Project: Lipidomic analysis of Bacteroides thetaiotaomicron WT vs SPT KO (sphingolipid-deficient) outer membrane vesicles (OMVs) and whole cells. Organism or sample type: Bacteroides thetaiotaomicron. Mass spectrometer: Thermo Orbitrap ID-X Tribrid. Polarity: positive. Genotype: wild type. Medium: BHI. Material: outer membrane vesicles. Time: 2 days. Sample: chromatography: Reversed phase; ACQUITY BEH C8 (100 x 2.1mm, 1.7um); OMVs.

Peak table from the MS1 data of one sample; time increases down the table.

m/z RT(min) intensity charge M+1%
270.315 4.36 4.9e4 - -
281.211 4.37 7.1e4 1 20
527.305 4.37 1.3e5 - -
822.394 4.37 6.2e4 2 81
299.222 4.38 2.6e5 - -
570.421 4.39 5.3e4 - -
428.301 4.39 1.3e5 1 18
482.369 4.39 5.6e4 - -
516.353 4.40 2.9e5 1 28
472.327 4.40 2.3e5 1 28
520.312 4.40 1.1e5 1 21
525.267 4.40 9.0e4 - -
560.380 4.41 2.5e5 1 30
604.406 4.41 2.3e5 1 30
281.295 4.41 7.2e4 - -
256.300 4.41 5.8e4 - -
648.432 4.41 1.6e5 1 31
692.458 4.41 1.0e5 1 43
326.378 4.41 9.9e4 1 22
371.101 4.41 5.8e4 - -
355.070 4.41 5.2e4 - -
759.393 4.41 5.1e4 - -
736.485 4.41 5.0e4 - -
285.242 4.42 1.3e5 1 16
297.082 4.42 8.9e4 - -
297.046 4.42 7.8e4 - -
307.224 4.42 6.6e4 - -
223.064 4.42 5.6e4 - -
305.295 4.43 5.8e4 1 29
294.240 4.45 3.3e5 1 18
272.258 4.45 3.1e5 1 19
244.264 4.45 5.6e4 - -
586.453 4.45 7.8e4 1 36
865.412 4.45 4.9e4 2 79
402.358 4.46 2.5e5 1 24
447.149 4.46 1.9e5 1 35
305.269 4.46 1.4e5 - -
498.400 4.46 1.2e5 1 34
382.293 4.46 1.0e5 1 25
366.322 4.46 9.8e4 1 27
613.078 4.46 6.1e4 - -
433.133 4.47 3.2e5 1 21
349.181 4.47 3.1e5 1 27
397.172 4.47 2.4e5 1 22
454.374 4.47 1.8e5 1 23
349.295 4.47 1.6e5 1 20
457.193 4.47 1.5e5 1 22
577.107 4.47 1.5e5 1 31
410.348 4.47 1.3e5 1 16
713.319 4.47 1.3e5 1 26
415.183 4.47 1.2e5 1 26
465.159 4.47 1.2e5 - -
708.364 4.47 1.2e5 1 52
527.130 4.47 1.2e5 1 22
439.150 4.47 1.1e5 1 17
542.426 4.47 1.1e5 1 27
605.079 4.47 9.9e4 1 20
424.183 4.47 9.0e4 - -
619.095 4.47 8.4e4 1 22
697.354 4.47 8.0e4 1 49
719.336 4.47 8.0e4 1 50
781.307 4.47 7.5e4 1 45
443.305 4.47 7.3e4 - -
456.209 4.47 6.5e4 - -
425.167 4.47 6.0e4 - -
745.346 4.47 5.9e4 - -
749.053 4.47 5.4e4 - -
474.310 4.47 5.2e4 - -
495.104 4.47 5.2e4 - -
501.121 4.47 2.1e5 1 29
515.136 4.47 1.8e5 1 31
400.379 4.47 1.6e5 1 27
360.311 4.47 1.1e5 - -
563.091 4.47 1.1e5 - -
541.146 4.47 1.0e5 - -
591.123 4.47 8.8e4 1 28
599.062 4.47 8.5e4 - -
583.124 4.47 8.5e4 - -
569.108 4.47 8.2e4 - -
447.209 4.47 7.5e4 - -
843.277 4.47 7.4e4 - -
740.597 4.47 6.2e4 - -
441.216 4.47 6.1e4 - -
568.387 4.47 6.1e4 2 61
681.066 4.47 6.1e4 - -
509.120 4.47 5.7e4 - -
393.321 4.47 5.7e4 - -
510.400 4.47 5.1e4 - -
524.361 4.48 6.2e4 2 75
738.442 4.48 6.2e4 1 29
546.375 4.48 5.5e4 - -
365.161 4.48 5.1e4 - -
281.209 4.49 1.0e5 - -
321.240 4.49 6.5e4 - -
287.198 4.49 6.0e4 - -
466.374 4.49 5.5e4 - -
422.348 4.49 5.0e4 - -
228.232 4.49 2.5e5 1 11
942.636 4.49 1.1e5 1 40
462.237 4.49 9.3e4 - -
303.191 4.49 5.8e4 - -
502.850 4.49 5.4e4 - -
898.610 4.50 1.6e5 1 59
480.335 4.50 1.3e5 2 61
817.432 4.50 6.2e4 1 51
299.258 4.50 5.6e4 - -
854.584 4.50 3.4e5 1 46
313.274 4.50 1.7e5 1 23
458.323 4.50 1.3e5 2 41
906.672 4.50 7.9e4 - -
394.329 4.50 5.6e4 - -
414.297 4.50 5.0e4 - -
475.276 4.51 3.4e5 1 25
605.234 4.51 1.9e5 1 25
529.280 4.51 1.8e5 1 22
613.232 4.51 1.5e5 1 29
515.264 4.51 1.3e5 1 26
899.563 4.51 1.1e5 1 46
436.309 4.51 1.0e5 2 52
639.460 4.51 8.5e4 1 33
482.405 4.51 7.4e4 - -
883.598 4.51 7.1e4 1 66
709.192 4.51 6.4e4 - -
717.191 4.51 5.8e4 - -
703.175 4.51 5.2e4 - -
298.274 4.51 4.9e4 - -
599.217 4.52 1.7e5 1 29
551.262 4.52 1.5e5 1 31
619.249 4.52 1.2e5 1 35
528.296 4.52 9.3e4 - -
543.263 4.52 9.1e4 - -
681.220 4.52 9.1e4 - -
440.277 4.52 8.4e4 - -
921.545 4.52 7.7e4 1 56
280.263 4.52 6.8e4 - -
641.205 4.52 6.1e4 - -
554.236 4.52 6.0e4 - -
527.217 4.52 5.4e4 - -
655.221 4.52 5.1e4 - -
377.290 4.52 5.0e4 - -
673.221 4.52 4.8e4 - -
394.316 4.52 2.6e5 1 20
411.322 4.52 2.5e5 1 22
455.348 4.52 1.7e5 1 20
667.204 4.52 8.0e4 - -
421.316 4.52 5.8e4 - -
463.303 4.53 2.0e5 1 33
330.300 4.53 1.0e5 - -
253.128 4.53 7.8e4 - -
247.206 4.53 6.7e4 - -
315.180 4.54 2.6e5 1 18
352.282 4.54 1.2e5 - -
507.329 4.54 9.3e4 1 31
381.261 4.54 8.8e4 1 38
529.373 4.54 7.3e4 1 42
499.374 4.54 5.8e4 1 35
746.526 4.54 1.2e5 - -
291.232 4.54 1.0e5 1 26
426.306 4.54 5.2e4 - -
346.359 4.54 5.0e4 - -
790.552 4.54 5.0e4 - -
702.500 4.55 2.9e5 1 45
365.194 4.55 2.0e5 - -
377.236 4.55 1.6e5 - -
343.211 4.55 5.3e4 - -
399.218 4.56 6.9e4 - -
401.301 4.56 6.8e4 - -
316.285 4.56 1.8e5 1 21
360.363 4.56 7.4e4 - -
440.277 4.58 1.0e5 1 30
251.047 4.59 2.3e5 1 12
311.294 4.60 1.8e5 1 21
399.272 4.60 1.8e5 1 23
358.332 4.60 1.7e5 1 21
398.363 4.61 2.3e5 1 25
381.217 4.63 5.4e4 - -
300.326 4.64 1.3e5 1 19
352.282 4.64 7.6e4 - -
776.573 4.66 1.3e5 1 40
325.235 4.66 1.2e5 1 13
820.600 4.66 6.7e4 1 44
328.321 4.66 2.4e5 1 20
732.547 4.66 2.2e5 1 34
372.347 4.66 1.1e5 1 23
474.884 4.66 6.6e4 - -
409.280 4.66 5.6e4 - -
548.301 4.67 2.0e5 1 32
589.327 4.67 1.6e5 - -
509.331 4.68 1.2e5 1 25
271.206 4.68 6.9e4 1 25
384.194 4.68 6.4e4 - -
513.419 4.68 3.3e5 - -
389.215 4.68 3.3e5 1 13
384.260 4.68 1.2e5 1 15
496.898 4.68 5.6e4 - -
250.086 4.68 5.2e4 - -
239.149 4.69 8.6e4 - -
254.248 4.69 6.1e4 - -
488.900 4.70 6.6e4 - -
344.316 4.70 5.0e4 - -
309.326 4.70 2.4e5 1 20
253.214 4.70 1.2e5 - -
340.285 4.71 8.5e4 1 21
439.315 4.71 8.2e4 - -
491.374 4.71 6.4e4 2 72
964.715 4.71 5.7e4 1 53
345.240 4.72 1.0e5 1 20
648.468 4.72 8.0e4 1 40
692.495 4.72 6.8e4 1 34
297.240 4.72 6.1e4 - -
411.311 4.73 2.0e5 1 29
275.258 4.73 1.6e5 1 24
560.416 4.73 1.0e5 1 34
604.442 4.73 7.8e4 1 37
385.179 4.74 2.2e5 1 20
589.327 4.74 2.0e5 1 38
516.390 4.74 1.7e5 1 29
447.149 4.74 1.5e5 1 20
336.311 4.74 1.4e5 1 20
451.363 4.74 1.4e5 1 17
443.214 4.74 1.3e5 1 25
411.188 4.74 9.1e4 1 21
515.136 4.74 8.6e4 - -
461.165 4.74 7.7e4 - -
358.241 4.74 7.0e4 - -
529.152 4.74 6.7e4 1 27
591.123 4.74 6.3e4 1 30
397.201 4.74 5.7e4 - -
541.146 4.74 5.1e4 - -
329.245 4.74 1.9e5 1 21
548.301 4.74 1.8e5 1 37
363.197 4.74 1.2e5 1 20
289.253 4.74 8.5e4 1 23
544.385 4.74 6.9e4 1 27
429.198 4.74 5.3e4 - -
500.358 4.75 1.2e5 1 28
473.324 4.75 7.6e4 - -
673.378 4.75 6.2e4 1 33
453.330 4.75 5.7e4 - -
479.175 4.75 5.2e4 - -
367.246 4.76 2.9e5 1 22
327.253 4.76 1.2e5 1 19
565.139 4.76 8.2e4 1 25
456.332 4.76 3.1e5 1 22
255.232 4.76 2.5e5 1 18
441.147 4.76 1.8e5 1 20
305.247 4.76 1.1e5 - -
667.377 4.76 9.1e4 1 33
673.394 4.76 8.0e4 - -
529.167 4.76 7.8e4 - -
327.229 4.76 5.7e4 - -
407.171 4.77 2.2e5 1 13
393.193 4.77 2.1e5 1 21
447.164 4.77 1.8e5 1 21
605.407 4.77 1.8e5 1 41
523.150 4.77 1.8e5 1 24
237.221 4.77 1.7e5 1 18
455.163 4.77 1.7e5 1 18
461.180 4.77 1.4e5 1 25
509.135 4.77 1.4e5 1 24
583.425 4.77 1.1e5 - -
551.123 4.77 9.4e4 - -
308.256 4.77 9.0e4 1 24
515.152 4.77 8.3e4 1 23
286.274 4.77 8.2e4 - -
537.166 4.77 7.3e4 1 22
290.269 4.77 6.6e4 - -
735.365 4.77 6.0e4 - -
545.106 4.77 5.8e4 - -
396.167 4.77 5.6e4 - -
611.424 4.77 5.5e4 - -
404.301 4.78 8.1e4 - -
627.109 4.78 7.4e4 - -
242.248 4.78 7.0e4 - -
559.122 4.78 6.6e4 - -
409.256 4.78 5.7e4 - -
613.093 4.78 5.2e4 - -
412.306 4.78 3.3e5 1 22
296.295 4.78 1.9e5 1 20
496.421 4.78 4.9e4 - -
548.379 4.80 7.1e4 1 52
445.328 4.80 5.0e4 - -
369.261 4.80 1.2e5 1 21
413.287 4.80 8.2e4 - -
364.306 4.80 6.0e4 - -
435.332 4.81 2.3e5 1 23
391.306 4.81 1.4e5 1 21
209.102 4.81 8.8e4 - -
455.327 4.81 6.3e4 - -
533.280 4.81 6.3e4 - -
253.128 4.81 2.9e5 1 12
433.314 4.81 9.8e4 2 37
457.314 4.81 9.2e4 1 35
287.237 4.81 8.2e4 - -
411.301 4.81 6.9e4 - -
297.154 4.81 5.2e4 - -
760.542 4.82 1.9e5 1 45
312.362 4.82 1.1e5 1 26
804.568 4.83 7.6e4 1 35
352.321 4.84 1.1e5 1 27
374.303 4.84 1.1e5 1 27
443.313 4.85 1.2e5 1 26
420.912 4.85 8.0e4 - -
303.229 4.86 8.6e4 - -
288.922 4.86 8.0e4 - -
367.179 4.86 7.2e4 - -
454.278 4.86 5.2e4 - -
430.389 4.87 5.5e4 - -
454.293 4.87 1.5e5 1 22
300.290 4.87 6.1e4 - -
402.216 4.88 6.4e4 - -
451.225 4.89 2.3e5 1 26
494.369 4.89 1.7e5 1 29
285.221 4.89 1.5e5 1 26
727.451 4.89 4.9e4 2 109
280.263 4.90 3.2e5 1 21
302.245 4.90 3.2e5 1 19
263.237 4.90 6.7e4 1 24
538.395 4.90 4.8e4 - -
683.424 4.91 1.2e5 2 86
520.395 4.91 1.2e5 2 54
705.437 4.91 9.4e4 2 75
394.295 4.91 8.7e4 1 23
351.251 4.91 6.6e4 - -
661.411 4.91 1.6e5 2 78
314.342 4.92 3.0e5 1 21
246.944 4.92 6.2e4 - -
484.856 4.92 5.0e4 - -
639.398 4.93 2.0e5 2 86
448.338 4.93 6.0e4 - -
878.642 4.93 5.8e4 1 43
617.385 4.93 2.3e5 2 88
834.615 4.93 1.2e5 1 49
426.325 4.93 4.9e4 - -
595.372 4.94 3.1e5 2 65
790.589 4.94 1.7e5 1 53
1172.709 4.94 5.4e4 1 85
746.563 4.95 3.3e5 1 39
573.359 4.95 2.5e5 2 73
223.064 4.95 8.3e4 - -
403.306 4.95 7.5e4 - -
474.884 4.95 7.0e4 - -
339.251 4.95 5.9e4 - -
425.288 4.95 5.3e4 - -
369.384 4.95 1.1e5 1 21
1128.683 4.95 9.8e4 1 62
327.337 4.95 7.0e4 - -
551.346 4.96 2.8e5 2 65
392.314 4.96 1.9e5 1 23
1084.657 4.96 1.4e5 1 71
376.319 4.96 1.2e5 - -
529.332 4.97 2.0e5 2 74
1040.631 4.97 1.7e5 1 63
400.379 4.97 6.7e4 - -
352.321 4.97 5.5e4 - -
327.301 4.97 5.4e4 - -
996.605 4.97 2.3e5 1 65
952.579 4.98 2.4e5 1 60
507.319 4.98 1.3e5 2 80
336.326 4.98 9.1e4 1 30
485.306 4.98 7.7e4 2 53
467.346 4.98 7.6e4 1 27
465.379 4.98 7.1e4 - -
443.334 4.98 5.4e4 - -
239.149 4.99 2.0e5 1 9
335.151 4.99 7.8e4 - -
299.189 4.99 7.4e4 - -
267.163 4.99 7.0e4 - -
479.125 4.99 5.7e4 - -
417.154 4.99 5.3e4 - -
397.121 4.99 5.0e4 - -
411.137 4.99 4.8e4 - -
908.552 4.99 2.5e5 1 63
864.526 5.00 2.3e5 1 57
461.180 5.00 2.0e5 1 29
516.389 5.00 5.9e4 1 26
553.415 5.00 5.7e4 - -
559.122 5.00 5.4e4 - -
269.248 5.01 3.4e5 1 20
407.208 5.01 2.8e5 1 16
403.231 5.01 2.8e5 1 19
633.438 5.01 2.3e5 1 27
430.389 5.01 2.1e5 1 26
455.163 5.01 2.1e5 1 19
532.338 5.01 2.0e5 1 28
820.500 5.01 1.9e5 1 55
475.196 5.01 1.8e5 1 17
304.285 5.01 1.7e5 1 18
421.187 5.01 1.7e5 1 14
537.166 5.01 1.6e5 1 22
469.179 5.01 1.6e5 1 25
251.237 5.01 1.6e5 1 18
523.151 5.01 1.4e5 1 23
611.456 5.01 1.1e5 1 33
695.409 5.01 1.1e5 1 32
529.167 5.01 9.1e4 1 21
701.426 5.01 9.0e4 - -
543.183 5.01 8.0e4 - -
641.125 5.01 7.2e4 1 29
551.182 5.01 6.7e4 1 31
